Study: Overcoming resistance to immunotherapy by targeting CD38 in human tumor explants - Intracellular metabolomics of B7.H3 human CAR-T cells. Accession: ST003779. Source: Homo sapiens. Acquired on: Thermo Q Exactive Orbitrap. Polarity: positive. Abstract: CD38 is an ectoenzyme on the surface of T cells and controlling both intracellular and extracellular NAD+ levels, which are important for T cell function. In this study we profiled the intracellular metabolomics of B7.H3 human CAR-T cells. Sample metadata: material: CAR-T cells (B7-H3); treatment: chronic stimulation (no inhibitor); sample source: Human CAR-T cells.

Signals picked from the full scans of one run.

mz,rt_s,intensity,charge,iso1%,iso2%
338.098,468,2.7e5,-,-,-
206.102,469,1.8e6,1,9,-
153.114,469,7.5e5,-,-,-
251.988,469,5.3e5,-,-,-
215.103,469,3.7e5,-,-,-
230.027,469,3.7e5,-,-,-
105.074,469,3.5e5,-,-,-
239.103,469,2.6e5,-,-,-
112.051,469,2.6e5,-,-,-
276.196,469,2.5e5,-,-,-
170.129,470,2.1e6,1,9,-
163.110,470,9.5e5,-,-,-
328.124,470,4.3e5,-,-,-
279.159,470,3.6e5,-,-,-
154.057,470,2.3e5,-,-,-
103.039,470,2.3e5,-,-,-
102.091,471,3.1e5,-,-,-
162.120,472,2.1e6,-,-,-
257.027,472,9.0e5,-,-,-
162.122,472,7.9e5,-,-,-
216.196,472,2.4e5,-,-,-
141.066,474,1.9e6,-,-,-
162.118,474,1.4e6,-,-,-
194.118,474,8.7e5,-,-,-
274.140,474,7.9e5,-,-,-
86.060,474,6.8e5,-,-,-
162.058,474,4.9e5,-,-,-
377.119,474,4.9e5,-,-,-
449.040,474,4.1e5,-,-,-
385.136,474,3.8e5,-,-,-
256.129,474,3.5e5,-,-,-
191.102,474,3.4e5,-,-,-
162.124,474,3.3e5,-,-,-
227.103,474,3.3e5,-,-,-
144.066,474,2.9e5,-,-,-
174.149,474,2.4e5,-,-,-
263.124,475,1.5e6,1,14,-
209.059,475,1.0e6,-,-,-
302.135,475,5.2e5,-,-,-
231.061,475,5.0e5,-,-,-
379.122,475,3.0e5,-,-,-
456.115,475,2.3e5,-,-,-
390.103,476,3.7e5,-,-,-
315.119,476,3.0e5,-,-,-
168.066,476,2.8e5,-,-,-
277.041,477,3.5e5,-,-,-
422.159,477,3.1e5,-,-,-
400.244,477,2.6e5,-,-,-
296.073,477,2.5e5,-,-,-
172.024,477,2.5e5,-,-,-
277.089,478,3.8e5,-,-,-
306.082,478,2.3e5,-,-,-
274.088,479,4.8e5,-,-,-
485.192,479,3.2e5,-,-,-
274.123,479,2.3e5,-,-,-
296.085,481,5.5e5,-,-,-
262.129,481,2.7e5,-,-,-
202.071,482,1.2e6,-,-,-
222.097,482,8.2e5,-,-,-
275.101,482,5.7e5,-,-,-
218.114,482,4.7e5,-,-,-
318.130,482,4.6e5,-,-,-
254.114,482,3.3e5,-,-,-
267.120,482,2.8e5,-,-,-
292.114,483,4.7e5,-,-,-
240.108,483,3.7e5,-,-,-
197.056,483,2.7e5,-,-,-
276.119,484,9.9e5,-,-,-
236.064,484,3.2e5,-,-,-
304.150,484,3.1e5,-,-,-
190.082,484,2.3e5,-,-,-
329.062,485,2.0e6,1,14,-
351.044,485,9.3e5,-,-,-
207.098,485,8.5e5,-,-,-
190.051,485,4.0e5,-,-,-
173.056,486,2.3e6,1,7,-
248.124,486,9.5e5,-,-,-
211.012,486,7.3e5,-,-,-
273.120,486,7.2e5,-,-,-
164.067,486,4.1e5,-,-,-
319.114,486,3.8e5,-,-,-
188.053,486,2.9e5,-,-,-
270.045,486,2.7e5,-,-,-
380.148,486,2.6e5,-,-,-
233.113,488,1.6e6,-,-,-
358.125,488,1.2e6,1,19,-
148.097,488,6.0e5,-,-,-
250.051,488,5.9e5,-,-,-
385.128,488,5.6e5,-,-,-
290.098,488,4.8e5,-,-,-
285.119,488,4.6e5,-,-,-
261.121,488,4.5e5,-,-,-
291.119,488,3.9e5,-,-,-
178.123,488,3.8e5,-,-,-
187.144,488,3.6e5,-,-,-
310.104,488,2.9e5,-,-,-
273.108,488,2.7e5,-,-,-
474.166,488,2.3e5,-,-,-
376.135,489,1.6e6,1,15,-
192.087,489,6.2e5,-,-,-
950.711,489,3.4e5,-,-,-
272.124,489,3.2e5,-,-,-
297.119,489,2.6e5,-,-,-
178.098,489,2.3e5,-,-,-
197.097,489,2.3e5,-,-,-
328.106,490,4.2e5,-,-,-
234.097,492,7.1e5,-,-,-
267.109,492,3.8e5,-,-,-
202.082,492,2.7e5,-,-,-
333.129,492,2.5e5,-,-,-
106.086,493,1.8e6,-,-,-
159.077,493,1.3e6,-,-,-
245.077,493,1.1e6,-,-,-
158.093,493,7.9e5,-,-,-
112.087,493,6.2e5,-,-,-
419.164,493,5.3e5,-,-,-
172.061,493,4.7e5,-,-,-
192.077,493,3.6e5,-,-,-
137.082,493,3.2e5,-,-,-
244.129,493,2.7e5,-,-,-
186.088,493,2.7e5,-,-,-
284.124,493,2.6e5,-,-,-
950.600,494,2.6e5,-,-,-
171.064,496,1.9e6,-,-,-
149.027,496,1.8e6,-,-,-
77.027,496,3.4e5,-,-,-
188.036,496,3.0e5,-,-,-
107.066,496,2.7e5,-,-,-
504.213,496,2.7e5,-,-,-
314.085,496,2.6e5,-,-,-
156.077,496,2.3e5,-,-,-
174.063,497,1.8e6,-,-,-
194.049,497,6.8e5,-,-,-
950.822,497,3.0e5,-,-,-
171.070,497,3.0e5,-,-,-
174.071,497,2.7e5,-,-,-
951.156,497,2.6e5,-,-,-
286.104,498,9.5e5,-,-,-
247.129,498,9.3e5,-,-,-
269.077,498,6.9e5,-,-,-
430.110,498,5.6e5,-,-,-
153.103,498,4.1e5,-,-,-
318.080,498,3.7e5,-,-,-
173.067,498,2.7e5,-,-,-
158.056,499,8.4e5,-,-,-
123.041,499,7.9e5,-,-,-
271.093,499,6.5e5,-,-,-
307.040,499,5.2e5,-,-,-
376.085,499,4.4e5,-,-,-
216.098,499,3.9e5,-,-,-
117.066,499,2.6e5,-,-,-
951.266,499,2.3e5,-,-,-
163.072,500,1.0e6,-,-,-
209.004,500,7.6e5,-,-,-
123.055,500,5.7e5,-,-,-
243.048,500,2.8e5,-,-,-
169.061,501,1.2e6,-,-,-
121.040,501,5.1e5,-,-,-
950.934,501,4.8e5,-,-,-
279.059,501,4.5e5,-,-,-
242.077,501,3.7e5,-,-,-
951.046,501,3.5e5,-,-,-
180.087,503,1.8e6,-,-,-
204.087,503,9.1e5,-,-,-
235.093,503,7.7e5,-,-,-
354.103,503,5.0e5,-,-,-
295.114,503,4.7e5,-,-,-
177.088,503,4.3e5,-,-,-
151.050,503,4.2e5,-,-,-
216.051,503,3.2e5,-,-,-
136.062,503,3.1e5,-,-,-
368.109,503,2.8e5,-,-,-
225.087,503,2.5e5,-,-,-
244.092,504,1.5e6,-,-,-
296.098,504,1.3e6,-,-,-
227.066,504,1.1e6,-,-,-
196.061,504,5.2e5,-,-,-
206.103,504,3.6e5,-,-,-
205.068,505,1.2e6,-,-,-
160.061,505,3.7e5,-,-,-
269.040,506,1.0e6,-,-,-
211.019,506,6.8e5,-,-,-
356.109,506,3.3e5,-,-,-
359.109,506,2.9e5,-,-,-
98.984,506,2.3e5,-,-,-
259.093,507,1.5e6,-,-,-
321.093,507,1.0e6,-,-,-
333.060,507,6.9e5,-,-,-
303.082,507,6.3e5,-,-,-
181.009,507,5.6e5,-,-,-
386.120,507,4.2e5,-,-,-
378.114,507,4.1e5,-,-,-
226.082,507,3.3e5,-,-,-
349.124,507,2.9e5,-,-,-
374.119,507,2.5e5,-,-,-
315.082,507,2.3e5,-,-,-
333.093,508,1.7e6,1,14,-
303.050,508,1.2e6,-,-,-
129.066,508,1.0e6,-,-,-
228.098,508,8.8e5,-,-,-
